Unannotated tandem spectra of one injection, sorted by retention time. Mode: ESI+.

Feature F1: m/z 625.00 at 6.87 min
masses = { 149.0236, 189.0554, 207.0656, 265.1078, 274.2744, 297.0397, 355.0812, 413.1236, 414.2196, 453.1154 };
heights = { 881, 302, 579, 270, 974, 485, 400, 244, 503, 999 };

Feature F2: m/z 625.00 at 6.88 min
masses = { 149.0235, 189.0552, 207.0655, 274.2746, 297.0396, 355.0815, 413.1235, 414.2197, 453.1158, 454.1190 };
heights = { 830, 274, 507, 554, 473, 398, 231, 360, 999, 225 };

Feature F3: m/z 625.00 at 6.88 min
masses = { 149.0235, 189.0553, 207.0656, 274.2743, 296.2012, 297.0397, 355.0815, 413.1232, 414.2198, 453.1157 };
heights = { 859, 284, 506, 337, 369, 508, 425, 253, 269, 999 };

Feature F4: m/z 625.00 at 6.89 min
masses = { 149.0236, 189.0551, 207.0654, 274.2744, 296.2014, 297.0397, 355.0813, 413.1231, 453.1158, 454.1191 };
heights = { 833, 259, 488, 166, 561, 479, 404, 243, 999, 233 };

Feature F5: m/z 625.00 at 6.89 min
masses = { 149.0236, 189.0552, 207.0657, 296.2013, 297.0398, 327.1427, 355.0814, 413.1234, 453.1157, 454.1189 };
heights = { 782, 236, 473, 673, 440, 170, 371, 230, 999, 228 };

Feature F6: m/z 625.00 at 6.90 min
masses = { 149.0236, 189.0554, 207.0657, 296.2014, 297.0397, 327.1429, 355.0816, 413.1234, 453.1157, 454.1191 };
heights = { 785, 222, 477, 758, 418, 253, 368, 235, 999, 224 };

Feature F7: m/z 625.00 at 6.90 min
masses = { 149.0235, 189.0553, 207.0657, 296.2011, 297.0399, 326.1754, 327.1425, 355.0811, 364.2636, 453.1155 };
heights = { 803, 223, 522, 740, 403, 403, 520, 355, 330, 999 };

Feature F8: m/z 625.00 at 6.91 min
masses = { 149.0234, 207.0656, 240.2326, 296.2011, 297.0397, 326.1752, 327.1419, 355.0812, 364.2635, 453.1151 };
heights = { 599, 410, 202, 424, 270, 410, 999, 250, 343, 710 };

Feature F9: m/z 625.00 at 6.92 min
masses = { 149.0235, 207.0656, 297.0395, 326.1754, 327.1419, 328.1452, 349.1237, 355.0814, 364.2637, 453.1155 };
heights = { 386, 265, 169, 204, 999, 148, 179, 147, 217, 433 };

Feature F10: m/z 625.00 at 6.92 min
masses = { 149.0233, 189.0551, 207.0654, 297.0393, 327.1416, 328.1447, 349.1234, 355.0807, 364.2632, 453.1150 };
heights = { 412, 115, 247, 187, 999, 159, 210, 150, 159, 479 };

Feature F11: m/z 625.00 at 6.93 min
masses = { 149.0235, 207.0655, 297.0397, 321.1464, 327.1419, 328.1451, 349.1240, 355.0812, 453.1155, 454.1188 };
heights = { 459, 275, 214, 143, 999, 162, 226, 178, 607, 137 };

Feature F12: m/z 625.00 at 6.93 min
masses = { 149.0236, 207.0656, 297.0397, 321.1465, 327.1421, 328.1450, 349.1240, 355.0815, 453.1157, 615.2776 };
heights = { 519, 300, 239, 188, 999, 156, 245, 204, 692, 164 };

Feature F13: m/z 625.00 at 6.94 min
masses = { 149.0237, 207.0656, 297.0398, 321.1466, 327.1420, 349.1242, 355.0815, 396.2897, 453.1156, 615.2778 };
heights = { 575, 327, 260, 227, 999, 238, 226, 190, 805, 205 };

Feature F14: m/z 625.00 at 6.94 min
masses = { 149.0239, 207.0659, 297.0406, 321.1473, 327.1429, 349.1258, 355.0824, 396.2912, 453.1166, 454.1206 };
heights = { 677, 405, 264, 260, 999, 213, 250, 563, 870, 190 };

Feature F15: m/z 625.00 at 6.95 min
masses = { 149.0236, 207.0657, 278.1905, 297.0397, 327.1419, 396.2896, 397.2931, 453.1155, 472.2483, 508.3170 };
heights = { 722, 425, 332, 301, 670, 999, 274, 984, 524, 357 };

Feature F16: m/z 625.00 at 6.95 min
masses = { 149.0236, 207.0656, 278.1907, 297.0396, 327.1427, 396.2899, 397.2938, 453.1158, 472.2484, 508.3170 };
heights = { 658, 387, 371, 264, 293, 999, 265, 829, 788, 416 };

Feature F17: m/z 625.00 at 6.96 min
masses = { 149.0238, 207.0657, 278.1908, 297.0401, 355.0811, 396.2896, 453.1156, 472.2484, 473.2524, 508.3176 };
heights = { 800, 442, 400, 299, 280, 920, 973, 999, 319, 413 };

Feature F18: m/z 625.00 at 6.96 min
masses = { 149.0237, 207.0658, 278.1911, 297.0399, 355.0816, 396.2899, 453.1156, 472.2484, 473.2521, 508.3174 };
heights = { 813, 495, 362, 317, 280, 686, 999, 983, 317, 342 };

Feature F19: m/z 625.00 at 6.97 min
masses = { 100.1126, 149.0236, 207.0658, 225.1970, 227.1067, 310.1806, 335.1260, 396.2898, 453.1162, 472.2487 };
heights = { 417, 855, 537, 824, 344, 526, 446, 516, 999, 886 };

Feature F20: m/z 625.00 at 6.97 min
masses = { 84.0813, 100.1125, 143.1185, 149.0237, 225.1971, 310.1812, 311.1755, 351.1575, 453.1165, 472.2491 };
heights = { 402, 463, 324, 355, 999, 768, 305, 615, 356, 307 };

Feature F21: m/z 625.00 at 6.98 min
masses = { 84.0813, 100.1126, 143.1181, 225.1969, 283.1696, 310.1807, 311.1732, 351.1573, 352.1608, 513.2822 };
heights = { 300, 414, 286, 895, 192, 819, 371, 999, 198, 211 };

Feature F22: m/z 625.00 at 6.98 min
masses = { 84.0814, 100.1125, 143.1181, 225.0916, 225.1968, 283.1700, 310.1808, 311.1714, 351.1570, 352.1608 };
heights = { 143, 247, 167, 148, 513, 200, 568, 296, 999, 210 };

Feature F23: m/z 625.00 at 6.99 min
masses = { 100.1123, 143.1181, 197.0961, 225.0914, 225.1967, 283.1698, 310.1805, 311.1692, 351.1569, 352.1603 };
heights = { 143, 103, 81, 125, 305, 196, 354, 243, 999, 206 };

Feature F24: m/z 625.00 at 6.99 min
masses = { 100.1125, 197.0959, 225.0914, 225.1968, 283.1698, 310.1806, 311.1676, 351.1568, 352.1605, 451.2947 };
heights = { 100, 80, 135, 208, 260, 263, 228, 999, 203, 112 };

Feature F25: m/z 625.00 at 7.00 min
masses = { 225.0917, 225.1971, 283.1699, 305.1523, 310.1806, 311.1673, 351.1572, 352.1605, 451.2956, 452.2983 };
heights = { 143, 143, 372, 133, 200, 218, 999, 202, 333, 93 };

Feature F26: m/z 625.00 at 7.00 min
masses = { 283.1701, 305.1521, 310.1822, 311.1666, 317.2120, 351.1574, 352.1610, 451.2961, 452.2997, 521.3714 };
heights = { 623, 293, 159, 240, 310, 999, 195, 833, 249, 164 };

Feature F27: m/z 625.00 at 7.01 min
masses = { 163.0755, 283.1699, 305.1516, 311.1660, 317.2116, 318.2148, 351.1573, 451.2958, 452.2995, 521.3724 };
heights = { 165, 628, 330, 141, 745, 150, 578, 999, 295, 183 };

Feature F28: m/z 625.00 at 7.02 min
masses = { 163.0755, 203.1067, 283.1699, 305.1522, 317.2115, 318.2151, 351.1572, 451.2958, 452.2992, 543.3221 };
heights = { 217, 137, 377, 219, 999, 204, 222, 627, 181, 133 };

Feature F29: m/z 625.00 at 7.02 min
masses = { 163.0753, 203.1068, 283.1698, 305.1519, 317.2113, 318.2148, 351.1571, 451.2958, 515.2907, 543.3218 };
heights = { 214, 144, 211, 123, 999, 207, 95, 312, 137, 145 };

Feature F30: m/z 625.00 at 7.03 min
masses = { 163.0754, 203.1070, 213.1276, 280.2060, 283.1699, 317.2116, 318.2148, 451.2958, 515.2910, 543.3220 };
heights = { 222, 150, 85, 76, 133, 999, 204, 168, 215, 150 };

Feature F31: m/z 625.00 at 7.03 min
masses = { 116.0705, 163.0754, 203.1066, 270.2415, 317.2113, 318.2143, 339.1570, 488.2585, 515.2909, 543.3223 };
heights = { 152, 213, 149, 213, 999, 200, 136, 106, 290, 132 };

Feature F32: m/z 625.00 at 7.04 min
masses = { 116.0707, 163.0755, 270.2425, 301.1803, 317.2113, 318.2147, 330.2643, 339.1572, 353.1723, 515.2905 };
heights = { 418, 232, 616, 236, 999, 199, 268, 325, 365, 368 };

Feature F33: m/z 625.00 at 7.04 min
masses = { 116.0704, 270.2422, 272.2386, 301.1797, 317.2108, 330.2642, 339.1565, 353.1720, 354.1757, 515.2904 };
heights = { 422, 655, 141, 420, 485, 293, 467, 999, 205, 201 };

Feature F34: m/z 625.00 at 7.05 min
masses = { 116.0703, 205.0871, 240.2330, 245.1177, 270.2426, 301.1805, 339.1574, 353.1728, 354.1766, 451.2959 };
heights = { 148, 108, 156, 124, 220, 373, 276, 999, 215, 153 };

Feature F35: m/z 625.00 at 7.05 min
masses = { 169.0650, 205.0869, 240.2328, 241.2360, 245.1178, 301.1803, 339.1570, 353.1728, 354.1762, 451.2954 };
heights = { 85, 121, 492, 82, 144, 396, 187, 999, 220, 172 };

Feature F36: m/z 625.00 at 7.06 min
masses = { 205.0865, 240.2331, 245.1174, 301.1802, 339.1567, 353.1727, 354.1781, 423.2883, 445.2701, 451.2952 };
heights = { 157, 550, 203, 520, 150, 999, 187, 163, 194, 216 };

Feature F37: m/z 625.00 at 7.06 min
masses = { 205.0866, 240.2327, 241.2361, 245.1175, 301.1803, 353.1718, 354.1760, 423.2887, 445.2702, 451.2955 };
heights = { 94, 999, 138, 118, 288, 614, 109, 210, 165, 109 };

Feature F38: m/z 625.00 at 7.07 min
masses = { 205.0869, 240.2327, 241.2360, 245.1177, 301.1806, 353.1729, 354.1764, 423.2892, 445.2707, 451.2960 };
heights = { 46, 999, 159, 58, 139, 217, 46, 179, 105, 49 };

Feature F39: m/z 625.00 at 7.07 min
masses = { 240.2328, 241.2357, 301.1802, 353.1725, 423.2888, 445.2704 };
heights = { 999, 155, 84, 121, 145, 80 };

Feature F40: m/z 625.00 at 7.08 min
masses = { 240.2326, 241.2359, 301.1803, 353.1725, 423.2887, 445.2703 };
heights = { 999, 152, 63, 96, 110, 69 };

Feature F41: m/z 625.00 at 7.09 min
masses = { 240.2328, 241.2362, 301.1802, 353.1725, 423.2890, 445.2700, 451.2955 };
heights = { 999, 161, 48, 104, 60, 72, 83 };

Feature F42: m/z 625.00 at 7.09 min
masses = { 240.2323, 241.2371, 301.1803, 353.1725, 423.2889, 445.2701, 451.2956, 452.2988 };
heights = { 999, 140, 40, 109, 44, 69, 251, 73 };

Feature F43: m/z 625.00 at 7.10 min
masses = { 227.1071, 240.2326, 241.2359, 353.1723, 366.2042, 445.2708, 451.2957, 452.2991, 481.3060, 523.3169 };
heights = { 74, 760, 122, 179, 88, 101, 999, 292, 217, 141 };

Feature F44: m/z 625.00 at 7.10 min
masses = { 240.2327, 351.1570, 353.1723, 366.2038, 451.2955, 452.2991, 481.3060, 482.3097, 523.3168, 524.3201 };
heights = { 323, 89, 118, 83, 999, 286, 349, 107, 205, 69 };

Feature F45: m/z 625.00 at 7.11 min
masses = { 240.2322, 283.1693, 351.1570, 353.1721, 451.2953, 452.2989, 481.3058, 482.3091, 523.3165, 524.3204 };
heights = { 198, 97, 238, 154, 999, 294, 529, 164, 322, 101 };

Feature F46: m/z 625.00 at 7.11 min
masses = { 283.1695, 351.1566, 353.1721, 372.2320, 451.2952, 452.2993, 481.3055, 482.3094, 485.2796, 523.3163 };
heights = { 208, 641, 297, 237, 999, 292, 760, 223, 298, 460 };

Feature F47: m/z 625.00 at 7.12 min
masses = { 265.1593, 283.1696, 339.1570, 351.1568, 353.1718, 372.2321, 451.2953, 481.3059, 485.2798, 523.3165 };
heights = { 257, 288, 287, 999, 391, 380, 565, 562, 793, 360 };

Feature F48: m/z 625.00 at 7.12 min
masses = { 265.1593, 283.1696, 339.1569, 351.1567, 352.1601, 353.1721, 372.2321, 481.3053, 485.2798, 486.2830 };
heights = { 255, 272, 343, 999, 198, 360, 351, 247, 998, 307 };

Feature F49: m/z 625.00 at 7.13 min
masses = { 227.1063, 265.1592, 283.1693, 339.1565, 351.1565, 352.1602, 353.1718, 372.2323, 485.2794, 486.2830 };
heights = { 273, 268, 272, 368, 951, 192, 319, 300, 999, 311 };

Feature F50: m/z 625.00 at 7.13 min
masses = { 227.1066, 265.1591, 283.1693, 339.1566, 351.1564, 352.1601, 353.1718, 372.2320, 485.2794, 486.2827 };
heights = { 549, 296, 304, 426, 999, 191, 329, 233, 869, 277 };

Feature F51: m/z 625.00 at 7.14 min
masses = { 227.1068, 265.1591, 283.1695, 307.1668, 313.1823, 319.1307, 339.1566, 351.1567, 353.1716, 485.2797 };
heights = { 999, 358, 388, 191, 227, 230, 400, 950, 283, 573 };

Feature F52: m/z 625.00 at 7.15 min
masses = { 189.0897, 227.1069, 265.1591, 283.1694, 307.1672, 319.1303, 339.1568, 351.1567, 378.2791, 485.2802 };
heights = { 197, 999, 344, 383, 271, 420, 237, 693, 272, 232 };

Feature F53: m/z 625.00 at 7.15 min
masses = { 189.0901, 227.1068, 228.1104, 265.1592, 283.1695, 304.1071, 307.1671, 319.1305, 351.1567, 378.2790 };
heights = { 230, 999, 161, 366, 421, 178, 348, 724, 650, 355 };

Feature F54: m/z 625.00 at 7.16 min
masses = { 189.0902, 227.1067, 265.1590, 283.1693, 304.1074, 307.1671, 319.1304, 320.1351, 351.1564, 378.2791 };
heights = { 231, 860, 356, 442, 242, 361, 999, 199, 595, 369 };

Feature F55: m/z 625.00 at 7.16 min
masses = { 189.0899, 227.1066, 265.1591, 283.1695, 304.1071, 307.1668, 319.1304, 320.1341, 351.1567, 378.2792 };
heights = { 175, 567, 263, 338, 243, 264, 999, 194, 430, 266 };

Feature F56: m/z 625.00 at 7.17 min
masses = { 227.1064, 265.1588, 283.1697, 304.1067, 307.1672, 313.1813, 319.1304, 320.1341, 351.1567, 378.2790 };
heights = { 447, 231, 302, 242, 233, 174, 999, 187, 358, 204 };

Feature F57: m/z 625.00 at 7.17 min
masses = { 227.1059, 265.1592, 283.1689, 304.1068, 307.1669, 313.1805, 319.1301, 320.1339, 351.1565, 353.1707 };
heights = { 437, 212, 287, 253, 198, 264, 999, 194, 342, 234 };

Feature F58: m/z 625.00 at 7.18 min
masses = { 227.1066, 283.1696, 286.2531, 304.1071, 313.1810, 319.1311, 351.1567, 353.1707, 410.2689, 529.3052 };
heights = { 666, 338, 297, 247, 504, 999, 384, 460, 400, 249 };

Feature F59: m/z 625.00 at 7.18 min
masses = { 214.2529, 227.1065, 283.1694, 286.2529, 313.1805, 319.1309, 351.1564, 353.1701, 410.2689, 497.3152 };
heights = { 492, 999, 410, 420, 796, 714, 422, 804, 579, 382 };

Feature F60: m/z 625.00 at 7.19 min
masses = { 211.1121, 214.2532, 227.1069, 240.2323, 286.2531, 313.1802, 351.1565, 353.1698, 410.2690, 497.3156 };
heights = { 262, 999, 850, 386, 311, 580, 238, 642, 319, 442 };

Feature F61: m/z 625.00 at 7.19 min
masses = { 214.2531, 215.2567, 227.1068, 240.2324, 286.2532, 313.1805, 341.1729, 353.1702, 497.3155, 554.2975 };
heights = { 999, 145, 504, 248, 185, 312, 200, 363, 249, 164 };

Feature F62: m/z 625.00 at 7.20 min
masses = { 214.2531, 215.2564, 227.1067, 240.2326, 286.2531, 313.1805, 317.2105, 341.1723, 353.1707, 497.3153 };
heights = { 999, 156, 390, 168, 147, 233, 132, 190, 256, 171 };

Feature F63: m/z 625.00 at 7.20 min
masses = { 214.2532, 215.2566, 227.1071, 286.2528, 301.2159, 313.1806, 317.2112, 321.1458, 341.1726, 353.1708 };
heights = { 999, 156, 294, 155, 121, 219, 190, 138, 217, 214 };

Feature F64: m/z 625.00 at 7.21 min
masses = { 214.2530, 227.1070, 286.2527, 313.1800, 317.2110, 321.1461, 341.1724, 353.1717, 451.2947, 513.2670 };
heights = { 999, 284, 236, 283, 321, 263, 290, 242, 229, 218 };

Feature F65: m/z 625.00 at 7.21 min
masses = { 214.2531, 286.2523, 313.1800, 317.2106, 321.1459, 341.1726, 365.1361, 451.2953, 495.3208, 513.2668 };
heights = { 999, 327, 401, 586, 403, 346, 316, 585, 459, 614 };

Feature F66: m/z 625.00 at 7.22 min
masses = { 214.2533, 286.2530, 313.1804, 317.2108, 321.1462, 353.1726, 365.1364, 451.2954, 495.3215, 513.2670 };
heights = { 702, 414, 479, 709, 402, 341, 327, 832, 968, 999 };

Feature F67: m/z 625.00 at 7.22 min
masses = { 214.2534, 286.2523, 313.1801, 317.2112, 321.1465, 353.1722, 451.2947, 495.3211, 496.3241, 513.2669 };
heights = { 294, 335, 405, 510, 242, 262, 552, 999, 308, 883 };

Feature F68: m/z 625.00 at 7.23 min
masses = { 280.2057, 286.2523, 298.2528, 313.1800, 317.2106, 353.1719, 451.2947, 495.3210, 496.3242, 513.2671 };
heights = { 220, 345, 233, 447, 423, 321, 372, 999, 300, 727 };

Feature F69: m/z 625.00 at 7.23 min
masses = { 286.2527, 298.2525, 299.1863, 313.1805, 317.2108, 353.1723, 451.2948, 495.3212, 496.3244, 513.2676 };
heights = { 497, 312, 518, 655, 373, 493, 301, 999, 296, 655 };

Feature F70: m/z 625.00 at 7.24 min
masses = { 280.2065, 286.2528, 298.2530, 299.1876, 313.1799, 353.1722, 495.3211, 511.2667, 513.2680, 576.3107 };
heights = { 361, 679, 426, 999, 895, 788, 807, 350, 487, 481 };

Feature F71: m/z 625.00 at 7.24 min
masses = { 172.1700, 228.2694, 286.2525, 298.2526, 299.1889, 313.1803, 353.1727, 495.3197, 511.2668, 576.3109 };
heights = { 341, 487, 479, 278, 999, 630, 650, 270, 335, 331 };

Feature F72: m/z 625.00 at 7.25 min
masses = { 172.1701, 211.1123, 228.2690, 286.2533, 298.2529, 299.1899, 313.1805, 353.1723, 367.1508, 511.2666 };
heights = { 335, 192, 999, 379, 237, 769, 466, 516, 202, 227 };

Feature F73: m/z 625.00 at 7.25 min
masses = { 172.1700, 211.1120, 228.2689, 229.2726, 286.2531, 298.2533, 299.1912, 313.1802, 353.1725, 367.1515 };
heights = { 191, 124, 999, 166, 216, 130, 415, 277, 332, 267 };

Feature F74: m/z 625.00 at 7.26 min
masses = { 172.1696, 228.2687, 229.2719, 286.2528, 299.1844, 313.1801, 315.1594, 353.1718, 367.1513, 569.2568 };
heights = { 122, 999, 169, 167, 149, 212, 167, 232, 370, 268 };

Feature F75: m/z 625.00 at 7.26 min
masses = { 228.2687, 229.2722, 259.0971, 286.2528, 299.1970, 313.1801, 315.1594, 353.1724, 367.1511, 569.2560 };
heights = { 999, 163, 154, 175, 157, 228, 268, 243, 594, 556 };

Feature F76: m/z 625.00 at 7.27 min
masses = { 228.2689, 242.2848, 259.0967, 286.2531, 313.1801, 315.1596, 353.1719, 367.1512, 569.2565, 570.2598 };
heights = { 999, 299, 221, 222, 324, 396, 329, 839, 959, 263 };

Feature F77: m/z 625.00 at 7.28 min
masses = { 228.2692, 242.2845, 286.2535, 313.1800, 315.1596, 353.1723, 367.1515, 495.1260, 569.2567, 570.2597 };
heights = { 638, 332, 238, 376, 372, 442, 795, 269, 999, 250 };

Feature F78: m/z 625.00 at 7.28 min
masses = { 228.2688, 242.2849, 286.2531, 313.1799, 315.1598, 353.1724, 367.1517, 495.1261, 557.3364, 569.2571 };
heights = { 510, 372, 329, 548, 355, 745, 754, 869, 379, 999 };

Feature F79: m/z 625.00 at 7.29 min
masses = { 189.0904, 286.2530, 313.1799, 351.1565, 353.1722, 367.1512, 495.1258, 496.1293, 557.3361, 569.2563 };
heights = { 245, 220, 370, 269, 502, 273, 999, 246, 254, 345 };

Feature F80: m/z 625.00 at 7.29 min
masses = { 189.0906, 241.1230, 286.2530, 313.1802, 351.1571, 353.1721, 495.1262, 496.1297, 505.3344, 557.3365 };
heights = { 170, 140, 153, 240, 349, 317, 999, 238, 148, 142 };

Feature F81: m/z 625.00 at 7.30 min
masses = { 223.1122, 241.1224, 313.1797, 351.1564, 353.1715, 465.3073, 495.1258, 496.1293, 499.2950, 505.3342 };
heights = { 195, 219, 190, 545, 218, 153, 999, 229, 191, 182 };

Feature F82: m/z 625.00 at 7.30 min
masses = { 223.1119, 241.1224, 313.1798, 351.1563, 352.1602, 465.3101, 495.1257, 496.1291, 499.2947, 505.3341 };
heights = { 323, 377, 191, 924, 194, 500, 999, 234, 299, 281 };

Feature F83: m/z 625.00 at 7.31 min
masses = { 165.0701, 223.1122, 241.1225, 351.1565, 352.1600, 465.3108, 466.3138, 495.1258, 499.2953, 505.3345 };
heights = { 184, 373, 440, 999, 212, 965, 288, 633, 253, 294 };

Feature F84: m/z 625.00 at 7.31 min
masses = { 165.0700, 223.1118, 241.1224, 351.1564, 352.1602, 465.3105, 466.3138, 495.1259, 499.2949, 505.3342 };
heights = { 137, 271, 322, 747, 156, 999, 294, 268, 132, 243 };

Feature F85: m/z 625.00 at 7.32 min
masses = { 165.0699, 223.1120, 241.1226, 351.1566, 352.1603, 431.2611, 465.3106, 466.3141, 495.1262, 505.3344 };
heights = { 116, 238, 276, 670, 139, 92, 999, 301, 126, 263 };

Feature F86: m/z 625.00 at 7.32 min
masses = { 165.0701, 223.1122, 241.1227, 351.1570, 352.1605, 355.1880, 431.2617, 465.3109, 466.3143, 505.3348 };
heights = { 127, 231, 275, 649, 126, 115, 116, 999, 308, 362 };

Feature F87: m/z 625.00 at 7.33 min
masses = { 223.1122, 241.1226, 313.1806, 348.1730, 351.1572, 355.1885, 431.2612, 465.3113, 466.3145, 505.3349 };
heights = { 245, 276, 167, 219, 700, 231, 174, 999, 307, 619 };

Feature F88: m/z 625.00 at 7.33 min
masses = { 211.1117, 241.1225, 281.1909, 299.1992, 348.1722, 351.1571, 355.1880, 431.2613, 465.3108, 505.3344 };
heights = { 262, 250, 260, 386, 373, 657, 339, 251, 762, 999 };

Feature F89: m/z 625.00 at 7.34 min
masses = { 211.1116, 281.1904, 299.2001, 313.1802, 348.1727, 351.1576, 355.1885, 465.3107, 505.3346, 506.3378 };
heights = { 236, 254, 360, 223, 288, 322, 223, 305, 999, 245 };

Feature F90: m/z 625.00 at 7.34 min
masses = { 211.1120, 281.1906, 299.2001, 313.1805, 337.1426, 348.1723, 351.1585, 431.2618, 505.3350, 506.3389 };
heights = { 210, 212, 316, 191, 131, 204, 168, 156, 999, 247 };

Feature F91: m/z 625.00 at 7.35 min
masses = { 211.1120, 281.1897, 286.2529, 299.1994, 313.1797, 337.1425, 348.1702, 436.2097, 505.3345, 506.3383 };
heights = { 216, 155, 120, 215, 171, 119, 131, 134, 999, 245 };

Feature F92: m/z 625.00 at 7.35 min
masses = { 211.1119, 281.1870, 286.2527, 299.2003, 313.1791, 431.2617, 436.2090, 505.3345, 506.3379, 511.1573 };
heights = { 245, 113, 110, 127, 158, 93, 262, 999, 239, 172 };

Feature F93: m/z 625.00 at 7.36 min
masses = { 211.1119, 280.1711, 297.1854, 313.1798, 436.2095, 437.2132, 481.2204, 505.3346, 506.3382, 511.1577 };
heights = { 272, 130, 118, 147, 414, 111, 129, 999, 245, 371 };

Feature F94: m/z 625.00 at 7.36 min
masses = { 207.0661, 211.1121, 280.1714, 313.1801, 436.2095, 481.2203, 505.3345, 506.3383, 511.1575, 512.1609 };
heights = { 147, 275, 159, 144, 485, 148, 999, 246, 659, 166 };

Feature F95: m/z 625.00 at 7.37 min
masses = { 149.0234, 207.0658, 211.1118, 265.1071, 355.0806, 436.2090, 505.3341, 506.3379, 511.1568, 512.1606 };
heights = { 152, 178, 246, 173, 149, 472, 999, 237, 883, 225 };

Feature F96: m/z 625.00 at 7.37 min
masses = { 149.0237, 207.0660, 211.1122, 265.1077, 436.2095, 471.1657, 505.3345, 506.3380, 511.1570, 512.1605 };
heights = { 157, 186, 196, 175, 366, 160, 999, 241, 957, 233 };

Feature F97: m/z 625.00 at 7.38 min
masses = { 207.0659, 211.1121, 265.1074, 313.1802, 436.2096, 465.3108, 505.3344, 506.3382, 511.1574, 512.1608 };
heights = { 165, 164, 150, 138, 244, 280, 999, 240, 810, 202 };

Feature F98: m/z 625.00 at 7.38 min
masses = { 211.1119, 313.1804, 351.1569, 436.2094, 465.3112, 466.3142, 505.3345, 506.3382, 511.1575, 512.1605 };
heights = { 160, 146, 147, 138, 472, 140, 999, 246, 571, 137 };

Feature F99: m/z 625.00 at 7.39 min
masses = { 211.1119, 294.1857, 313.1804, 351.1567, 353.1722, 465.3112, 466.3138, 505.3347, 506.3377, 511.1579 };
heights = { 160, 140, 164, 216, 124, 573, 167, 999, 240, 375 };

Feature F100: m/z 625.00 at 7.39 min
masses = { 211.1116, 294.1856, 313.1803, 351.1565, 353.1716, 465.3107, 466.3137, 505.3343, 506.3373, 511.1572 };
heights = { 167, 175, 173, 259, 134, 513, 154, 999, 226, 268 };

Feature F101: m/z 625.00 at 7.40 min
masses = { 211.1120, 286.2530, 294.1853, 313.1806, 351.1570, 353.1719, 465.3112, 505.3343, 506.3378, 511.1572 };
heights = { 189, 129, 180, 201, 307, 148, 384, 999, 236, 326 };

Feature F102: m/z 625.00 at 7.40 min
masses = { 207.0666, 211.1118, 294.1856, 313.1812, 351.1574, 353.1718, 465.3107, 505.3347, 506.3380, 511.1574 };
heights = { 152, 195, 167, 226, 294, 173, 254, 999, 238, 601 };

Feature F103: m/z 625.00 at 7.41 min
masses = { 149.0234, 207.0662, 211.1120, 313.1815, 351.1564, 353.1723, 505.3344, 506.3379, 511.1574, 512.1610 };
heights = { 190, 211, 232, 237, 224, 199, 929, 236, 999, 241 };

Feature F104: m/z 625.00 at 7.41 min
masses = { 149.0234, 207.0666, 211.1115, 265.1076, 313.1818, 353.1721, 355.0811, 505.3344, 511.1573, 512.1608 };
heights = { 179, 202, 200, 163, 180, 176, 172, 585, 999, 254 };

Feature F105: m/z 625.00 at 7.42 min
masses = { 149.0237, 207.0661, 211.1116, 265.1080, 313.1819, 353.1723, 355.0809, 505.3343, 511.1572, 512.1608 };
heights = { 174, 189, 199, 160, 155, 196, 170, 428, 999, 247 };

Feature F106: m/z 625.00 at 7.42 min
masses = { 149.0233, 207.0662, 211.1118, 265.1077, 313.1813, 353.1723, 355.0807, 505.3344, 511.1572, 512.1609 };
heights = { 176, 195, 206, 146, 144, 239, 163, 346, 999, 248 };

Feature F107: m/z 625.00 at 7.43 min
masses = { 149.0236, 207.0661, 211.1115, 313.1814, 353.1725, 413.1778, 505.3345, 511.1573, 512.1604, 549.3599 };
heights = { 186, 216, 205, 187, 331, 264, 346, 999, 244, 195 };

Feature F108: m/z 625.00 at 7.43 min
masses = { 149.0235, 207.0662, 211.1120, 313.1815, 353.1725, 413.1783, 505.3346, 511.1576, 512.1612, 549.3599 };
heights = { 185, 227, 223, 257, 412, 536, 356, 999, 245, 275 };

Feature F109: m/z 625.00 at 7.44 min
masses = { 207.0666, 211.1120, 286.2535, 313.1812, 353.1729, 413.1788, 505.3347, 511.1578, 512.1613, 549.3607 };
heights = { 262, 230, 222, 319, 459, 898, 392, 999, 241, 418 };

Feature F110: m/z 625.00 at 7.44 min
masses = { 149.0237, 207.0662, 211.1119, 286.2530, 313.1807, 353.1726, 413.1782, 505.3347, 511.1577, 549.3602 };
heights = { 246, 277, 274, 288, 362, 395, 999, 389, 965, 498 };

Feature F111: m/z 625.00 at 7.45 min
masses = { 207.0658, 211.1122, 227.1071, 286.2532, 313.1806, 380.2583, 413.1785, 505.3346, 511.1578, 549.3608 };
heights = { 325, 328, 369, 323, 375, 336, 857, 331, 999, 534 };

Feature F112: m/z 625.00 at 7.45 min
masses = { 207.0653, 211.1118, 227.1067, 286.2527, 313.1805, 380.2578, 413.1783, 479.3258, 511.1569, 549.3597 };
heights = { 293, 385, 406, 272, 280, 339, 458, 325, 999, 432 };

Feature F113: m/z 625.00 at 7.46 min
masses = { 149.0239, 207.0659, 211.1124, 227.1071, 286.2529, 310.1807, 380.2585, 479.3266, 511.1577, 549.3613 };
heights = { 235, 278, 513, 350, 239, 300, 290, 798, 999, 354 };

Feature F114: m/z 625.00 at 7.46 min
masses = { 207.0666, 211.1117, 227.1072, 280.2063, 310.1802, 341.2084, 479.3270, 480.3304, 511.1573, 549.3602 };
heights = { 216, 480, 238, 193, 345, 246, 999, 313, 782, 234 };

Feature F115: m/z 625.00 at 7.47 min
masses = { 211.1122, 280.2061, 286.2534, 310.1808, 341.2087, 443.2332, 479.3270, 480.3303, 511.1580, 549.3599 };
heights = { 442, 159, 159, 393, 274, 171, 999, 300, 635, 183 };

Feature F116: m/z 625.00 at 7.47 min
masses = { 211.0752, 211.1119, 280.2062, 310.1805, 321.1464, 341.2089, 479.3266, 480.3303, 511.1577, 593.3867 };
heights = { 366, 462, 193, 531, 424, 319, 999, 299, 607, 204 };

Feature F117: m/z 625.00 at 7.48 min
masses = { 211.0756, 211.1119, 310.1807, 321.1464, 341.2086, 351.1570, 479.3268, 499.2954, 511.1576, 593.3862 };
heights = { 841, 461, 582, 999, 310, 300, 800, 331, 512, 289 };

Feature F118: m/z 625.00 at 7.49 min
masses = { 211.0760, 211.1123, 310.1808, 321.1467, 322.1500, 351.1572, 479.3266, 499.2959, 511.1584, 593.3871 };
heights = { 826, 218, 292, 999, 186, 312, 276, 278, 187, 191 };

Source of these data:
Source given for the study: cover crops
Setting: hydroponic
Method: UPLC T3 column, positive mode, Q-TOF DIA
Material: root exudate
Data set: CoverCrop RootExudates LCMS/MS DIA
Keywords: cover crops, root exudates
